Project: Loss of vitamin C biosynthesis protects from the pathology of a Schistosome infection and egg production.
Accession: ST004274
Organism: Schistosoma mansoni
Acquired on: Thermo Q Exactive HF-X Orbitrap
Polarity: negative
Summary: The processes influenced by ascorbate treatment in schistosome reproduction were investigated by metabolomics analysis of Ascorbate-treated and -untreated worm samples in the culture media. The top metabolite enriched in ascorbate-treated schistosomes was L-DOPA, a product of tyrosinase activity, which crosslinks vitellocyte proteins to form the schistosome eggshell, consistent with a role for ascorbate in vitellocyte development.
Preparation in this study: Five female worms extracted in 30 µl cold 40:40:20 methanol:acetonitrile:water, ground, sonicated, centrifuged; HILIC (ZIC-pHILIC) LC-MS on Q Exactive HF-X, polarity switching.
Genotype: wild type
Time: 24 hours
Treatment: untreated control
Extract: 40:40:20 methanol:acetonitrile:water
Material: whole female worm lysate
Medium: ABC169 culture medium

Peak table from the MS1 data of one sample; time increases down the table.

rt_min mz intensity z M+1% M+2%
7.42 83.014 2.5e5 - - -
7.42 269.249 2.3e5 - - -
7.42 191.056 2.2e5 - - -
7.42 383.100 1.7e5 - - -
7.42 218.040 1.4e5 - - -
7.42 77.871 1.2e5 - - -
7.44 149.045 6.2e5 - - -
7.44 116.035 5.1e5 - - -
7.44 555.154 3.2e5 - - -
7.44 242.087 3.0e5 - - -
7.44 295.007 2.5e5 - - -
7.44 177.040 2.2e5 - - -
7.44 77.040 2.2e5 - - -
7.44 445.082 1.9e5 - - -
7.44 367.236 1.8e5 - - -
7.44 77.814 1.2e5 - - -
7.44 211.001 1.2e5 - - -
7.45 225.392 5.2e5 - - -
7.45 184.028 4.0e5 - - -
7.45 159.030 2.0e5 - - -
7.45 117.056 1.7e5 - - -
7.47 228.064 1.2e6 - - -
7.47 293.010 6.4e5 - - -
7.47 225.390 4.9e5 - - -
7.47 88.047 4.1e5 - - -
7.47 199.170 3.1e5 - - -
7.47 382.135 3.0e5 - - -
7.47 248.054 1.8e5 - - -
7.47 77.826 1.6e5 - - -
7.49 325.125 1.3e6 - - -
7.49 99.009 4.0e5 - - -
7.49 136.863 3.4e5 - - -
7.49 96.922 2.9e5 - - -
7.49 122.025 2.5e5 - - -
7.49 321.003 2.4e5 - - -
7.49 193.065 2.2e5 - - -
7.49 179.014 1.5e5 - - -
7.49 158.082 1.4e5 - - -
7.51 231.099 2.2e6 - - -
7.51 165.058 1.6e6 1 11 -
7.51 164.979 9.3e5 - - -
7.51 145.094 8.9e5 - - -
7.51 361.007 4.2e5 - - -
7.51 218.078 3.7e5 - - -
7.51 118.969 2.8e5 - - -
7.51 663.105 2.6e5 - - -
7.51 408.162 2.3e5 - - -
7.51 387.152 1.9e5 - - -
7.51 282.034 1.7e5 - - -
7.51 185.082 1.5e5 - - -
7.51 277.086 1.5e5 - - -
7.53 165.015 1.1e6 - - -
7.53 189.040 7.2e5 - - -
7.53 302.136 4.5e5 - - -
7.53 228.051 3.7e5 - - -
7.53 96.976 3.5e5 - - -
7.53 76.970 1.2e5 - - -
7.55 399.144 5.8e5 - - -
7.55 98.025 3.2e5 - - -
7.55 753.234 2.6e5 - - -
7.55 165.007 2.6e5 - - -
7.55 171.139 2.2e5 - - -
7.55 140.035 1.9e5 - - -
7.55 187.109 1.2e5 - - -
7.57 384.972 3.1e6 1 9 -
7.57 168.989 2.4e6 - - -
7.57 165.023 1.2e6 - - -
7.57 698.079 7.8e5 - - -
7.57 330.919 7.6e5 - - -
7.57 258.921 6.0e5 - - -
7.57 121.004 5.3e5 - - -
7.57 435.173 4.5e5 - - -
7.57 112.999 4.1e5 - - -
7.57 332.916 3.7e5 - - -
7.57 157.051 2.6e5 - - -
7.57 359.157 2.5e5 - - -
7.57 260.979 2.1e5 - - -
7.57 578.027 2.1e5 - - -
7.57 700.076 2.0e5 - - -
7.57 401.168 2.0e5 - - -
7.57 78.919 1.6e5 - - -
7.57 92.930 1.4e5 - - -
7.57 218.103 1.4e5 - - -
7.57 80.917 1.3e5 - - -
7.59 98.967 1.9e6 - - -
7.59 94.925 1.7e6 - - -
7.59 203.020 1.5e6 - - -
7.59 108.902 1.2e6 - - -
7.59 110.899 9.6e5 - - -
7.59 576.030 6.2e5 - - -
7.59 205.017 6.0e5 - - -
7.59 313.113 4.7e5 - - -
7.59 188.068 4.3e5 - - -
7.59 174.827 4.1e5 - - -
7.59 276.932 2.7e5 - - -
7.59 287.089 2.7e5 - - -
7.59 112.052 2.5e5 - - -
7.59 327.181 2.4e5 - - -
7.59 290.088 2.2e5 - - -
7.59 89.009 1.9e5 - - -
7.59 171.832 1.8e5 - - -
7.59 224.166 1.7e5 - - -
7.59 141.019 1.7e5 - - -
7.59 407.167 1.5e5 - - -
7.59 271.228 1.0e5 - - -
7.61 92.928 2.4e6 - - -
7.61 168.836 2.3e6 - - -
7.61 132.868 2.3e6 - - -
7.61 208.935 2.2e6 - - -
7.61 132.954 1.5e6 - - -
7.61 134.865 1.2e6 - - -
7.61 134.895 1.2e6 - - -
7.61 93.035 1.1e6 - - -
7.61 174.829 6.8e5 - - -
7.61 166.039 6.2e5 - - -
7.61 134.866 6.0e5 - - -
7.61 136.863 5.8e5 - - -
7.61 77.040 5.5e5 - - -
7.61 167.837 5.0e5 - - -
7.61 136.892 5.0e5 - - -
7.61 169.834 4.7e5 - - -
7.61 176.826 3.5e5 - - -
7.61 720.060 3.0e5 - - -
7.61 198.954 3.0e5 - - -
7.61 337.125 2.4e5 - - -
7.61 209.934 2.4e5 - - -
7.61 131.957 2.0e5 - - -
7.61 184.061 2.0e5 - - -
7.61 144.066 1.8e5 - - -
7.61 214.072 1.8e5 - - -
7.61 152.872 1.6e5 - - -
7.61 158.046 1.5e5 - - -
7.61 114.033 1.1e5 - - -
7.62 145.095 2.5e6 - - -
7.62 130.062 1.1e6 - - -
7.62 210.932 1.0e6 - - -
7.62 308.099 7.7e5 - - -
7.62 116.972 5.5e5 - - -
7.62 176.056 3.2e5 - - -
7.62 159.066 3.1e5 - - -
7.62 82.030 2.1e5 - - -
7.62 222.098 1.9e5 - - -
7.62 272.007 1.6e5 - - -
7.64 165.059 2.1e6 1 9 -
7.64 165.016 1.3e6 - - -
7.64 117.019 1.3e6 - - -
7.64 94.990 7.6e5 - - -
7.64 246.057 5.1e5 - - -
7.64 165.026 4.7e5 - - -
7.64 319.027 3.0e5 - - -
7.64 312.908 1.9e5 - - -
7.64 89.040 1.9e5 - - -
7.64 98.969 1.9e5 - - -
7.64 300.492 1.8e5 - - -
7.64 126.031 1.7e5 - - -
7.64 155.037 1.4e5 - - -
7.66 121.031 1.6e6 - - -
7.66 146.059 1.2e6 - - -
7.66 288.120 9.7e5 1 11 -
7.66 101.072 6.6e5 - - -
7.66 218.994 6.0e5 - - -
7.66 102.020 5.8e5 - - -
7.66 107.025 5.4e5 - - -
7.66 132.946 2.8e5 - - -
7.66 201.124 2.7e5 - - -
7.66 331.072 2.3e5 - - -
7.66 204.003 2.2e5 - - -
7.66 213.088 1.8e5 - - -
7.66 699.081 1.5e5 - - -
7.66 137.036 1.2e5 - - -
7.66 119.032 1.2e5 - - -
7.68 223.988 1.0e6 - - -
7.68 202.006 7.7e5 - - -
7.68 291.131 7.6e5 - - -
7.68 125.036 6.5e5 - - -
7.68 218.035 3.5e5 - - -
7.68 225.985 3.5e5 - - -
7.68 281.249 3.5e5 - - -
7.68 137.024 3.4e5 - - -
7.68 239.962 2.8e5 - - -
7.68 109.041 2.8e5 - - -
7.68 487.178 2.8e5 - - -
7.68 157.062 2.1e5 - - -
7.68 333.075 2.0e5 - - -
7.68 255.308 1.7e5 - - -
7.68 77.815 1.2e5 - - -
7.70 167.044 3.0e5 - - -
7.70 121.026 2.8e5 - - -
7.70 192.067 2.3e5 - - -
7.70 371.022 1.9e5 - - -
7.70 255.158 1.9e5 - - -
7.70 403.067 1.4e5 - - -
7.70 283.176 1.1e5 - - -
7.72 74.025 2.1e6 - - -
7.72 88.041 1.9e6 - - -
7.72 256.130 5.4e5 - - -
7.72 77.040 3.0e5 - - -
7.72 404.014 2.3e5 - - -
7.72 158.989 1.3e5 - - -
7.72 280.926 1.1e5 - - -
